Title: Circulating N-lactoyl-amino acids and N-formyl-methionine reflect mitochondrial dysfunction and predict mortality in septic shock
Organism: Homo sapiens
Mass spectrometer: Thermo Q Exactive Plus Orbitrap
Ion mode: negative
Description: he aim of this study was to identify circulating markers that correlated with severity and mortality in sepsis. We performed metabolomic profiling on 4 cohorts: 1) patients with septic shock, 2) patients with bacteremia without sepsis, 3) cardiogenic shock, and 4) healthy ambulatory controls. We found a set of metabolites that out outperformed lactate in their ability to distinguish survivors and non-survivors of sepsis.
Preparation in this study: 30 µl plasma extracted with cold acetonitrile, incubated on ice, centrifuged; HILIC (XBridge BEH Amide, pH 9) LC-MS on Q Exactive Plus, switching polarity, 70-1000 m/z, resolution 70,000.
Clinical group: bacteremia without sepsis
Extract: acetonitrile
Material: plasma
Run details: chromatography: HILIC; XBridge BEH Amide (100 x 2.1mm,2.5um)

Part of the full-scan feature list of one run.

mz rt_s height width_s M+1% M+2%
157.027 233 4.7e5 11 - -
132.900 233 4.6e5 7 - -
627.375 233 4.4e5 5 - -
152.011 233 3.3e5 4 - -
137.892 233 2.9e5 7 - -
154.881 233 2.4e5 12 - -
96.960 233 2.2e5 11 - -
284.775 233 2.0e5 10 - -
159.024 233 1.8e5 10 - -
307.119 233 1.8e5 5 - -
379.044 233 1.1e5 5 - -
153.869 233 1.1e5 6 - -
162.023 233 1.1e5 6 - -
117.929 233 1.0e5 14 - -
227.104 233 8.4e4 5 - -
355.104 233 7.5e4 6 - -
522.260 233 7.5e4 8 - -
176.961 233 6.9e4 11 - -
228.813 233 6.3e4 8 - -
127.040 233 5.7e4 10 - -
173.057 233 5.3e4 6 - -
288.769 233 5.1e4 8 - -
123.902 233 4.9e4 11 - -
270.798 234 4.1e5 11 - -
197.808 234 4.1e5 16 - -
210.842 234 4.1e5 11 - -
98.967 234 3.7e5 17 - -
266.804 234 3.7e5 11 - -
195.811 234 3.4e5 16 - -
208.845 234 3.2e5 11 - -
212.839 234 2.4e5 10 - -
173.004 234 2.2e5 9 - -
199.805 234 1.9e5 18 - -
399.166 234 1.5e5 5 - -
304.950 234 1.4e5 6 - -
175.018 234 1.3e5 5 - -
269.051 234 1.3e5 11 - -
169.834 234 1.1e5 14 - -
174.077 234 1.0e5 6 - -
226.816 234 9.3e4 8 - -
155.866 234 8.2e4 4 - -
224.819 234 7.2e4 10 - -
330.754 234 6.8e4 8 - -
214.837 234 6.3e4 6 - -
201.802 234 5.2e4 8 - -
87.045 235 7.8e5 6 - -
268.801 235 6.4e5 11 - -
225.063 235 6.3e5 5 8 -
227.129 235 4.2e5 5 - -
251.129 235 3.0e5 6 - -
124.002 235 3.0e5 16 - -
326.760 235 2.0e5 9 - -
233.103 235 2.0e5 6 - -
328.757 235 1.6e5 9 - -
286.772 235 1.5e5 10 - -
173.045 235 1.5e5 11 - -
323.081 235 1.4e5 4 - -
272.795 235 1.3e5 10 - -
282.778 235 1.2e5 11 - -
189.040 235 1.1e5 5 - -
167.837 235 9.7e4 12 - -
611.344 235 9.5e4 5 - -
384.718 235 8.7e4 8 - -
324.762 235 8.6e4 8 - -
175.001 235 7.9e4 12 - -
386.715 235 7.3e4 6 - -
342.733 235 6.8e4 8 - -
344.731 235 6.2e4 8 - -
196.038 235 5.7e4 5 - -
171.139 235 5.6e4 11 - -
129.092 235 5.1e4 13 - -
120.057 235 3.5e4 9 - -
444.674 235 3.4e4 5 - -
325.081 236 3.0e5 6 - -
430.107 236 1.1e5 6 - -
327.078 236 9.4e4 5 - -
161.082 236 6.7e4 5 - -
171.832 236 6.3e4 10 - -
325.050 236 5.2e4 8 - -
84.951 238 6.8e5 14 - -
160.061 238 4.6e5 6 - -
184.061 238 2.6e5 6 - -
140.913 238 2.2e5 13 - -
142.910 238 1.3e5 11 - -
321.147 238 1.0e5 6 - -
285.171 238 6.7e4 6 - -
211.047 238 5.3e4 5 - -
236.953 238 4.7e4 9 - -
215.056 238 3.4e4 6 - -
134.865 238 3.2e4 8 - -
232.976 239 3.3e5 6 - -
326.088 239 2.7e5 5 - -
285.641 239 1.9e5 5 32 -
143.035 239 1.5e5 14 - -
154.051 239 1.3e5 6 - -
236.056 239 7.6e4 6 - -
228.028 239 5.9e4 8 - -
134.918 239 4.1e4 5 - -
131.071 240 4.5e5 6 - -
175.098 240 3.7e5 8 - -
127.001 240 9.6e4 11 - -
74.962 240 7.7e4 8 - -
195.041 240 7.0e4 5 - -
223.039 240 6.4e4 5 - -
132.921 240 6.2e4 6 - -
118.969 240 5.8e4 10 - -
197.012 240 4.7e4 8 - -
257.043 240 3.7e4 8 - -
300.039 241 9.3e5 6 - -
209.013 241 3.5e5 5 - -
164.039 241 1.5e5 13 - -
273.107 241 8.6e4 5 - -
250.981 241 6.2e4 7 - -
172.958 241 4.7e4 9 - -
302.035 241 4.2e4 5 - -
240.074 243 3.1e5 8 - -
119.947 243 2.3e5 19 - -
182.032 243 2.1e5 28 - -
187.072 243 1.4e5 6 - -
121.944 243 8.1e4 11 - -
167.932 243 8.1e4 8 - -
146.966 243 7.1e4 5 - -
276.050 243 7.0e4 5 - -
185.022 243 6.2e4 6 - -
261.041 244 1.0e6 7 - -
121.029 244 4.6e5 12 - -
443.156 244 3.7e5 8 - -
263.038 244 3.7e5 7 - -
227.104 244 3.5e5 5 - -
243.018 244 3.2e5 6 - -
308.078 244 2.6e5 4 - -
116.050 244 2.6e5 6 - -
285.086 244 2.5e5 6 - -
319.000 244 2.5e5 11 - -
239.059 244 2.4e5 5 - -
255.085 244 1.7e5 6 - -
429.154 244 1.6e5 5 - -
320.997 244 1.6e5 6 - -
319.067 244 9.3e4 6 - -
370.999 245 9.0e5 5 - -
147.030 245 8.1e5 9 - -
164.063 245 7.0e5 7 - -
302.110 245 6.8e5 5 - -
227.023 245 6.3e5 12 - -
277.015 245 2.8e5 6 - -
367.105 245 2.5e5 8 - -
390.143 245 1.9e5 6 - -
371.105 245 1.7e5 11 - -
157.123 245 1.5e5 74 - -
247.063 245 1.4e5 12 - -
105.046 246 1.0e6 6 - -
280.083 246 9.8e5 7 - -
257.035 246 9.0e5 5 - -
357.066 246 7.1e5 8 - -
270.975 246 6.8e5 9 - -
283.030 246 5.9e5 8 - -
256.103 246 5.9e5 6 - -
174.037 246 5.8e5 12 - -
276.077 246 4.3e5 6 - -
269.088 246 3.9e5 6 - -
510.289 246 3.3e5 5 - -
287.989 246 3.1e5 9 - -
72.009 246 2.7e5 6 - -
380.989 246 2.6e5 5 - -
242.052 246 2.2e5 7 - -
283.119 246 2.1e5 6 - -
115.921 246 2.0e5 14 - -
272.098 246 1.9e5 9 - -
351.110 246 1.8e5 6 - -
114.024 246 1.7e5 10 - -
283.012 246 1.6e5 7 - -
148.991 246 1.4e5 9 - -
328.140 247 9.5e5 7 19 -
71.014 247 9.5e5 7 - -
291.996 247 8.7e5 9 - -
253.093 247 8.6e5 7 - -
227.032 247 8.4e5 6 - -
261.007 247 8.3e5 5 - -
115.020 247 8.1e5 10 - -
344.135 247 7.9e5 5 - -
222.030 247 7.7e5 10 8 30
260.082 247 6.9e5 6 - -
185.076 247 6.7e5 7 - -
207.058 247 5.9e5 8 - -
74.024 247 5.6e5 6 - -
93.039 247 5.4e5 7 - -
263.092 247 5.2e5 6 - -
147.066 247 5.0e5 8 - -
360.077 247 4.7e5 7 - -
315.042 247 4.6e5 8 - -
206.067 247 3.8e5 8 - -
401.026 247 3.6e5 7 - -
351.132 247 3.4e5 6 - -
88.568 247 3.1e5 6 - -
259.013 247 3.0e5 10 - -
89.484 247 2.9e5 6 - -
269.979 247 2.9e5 8 - -
296.043 247 2.5e5 5 - -
358.078 247 2.3e5 7 - -
92.518 247 2.2e5 7 - -
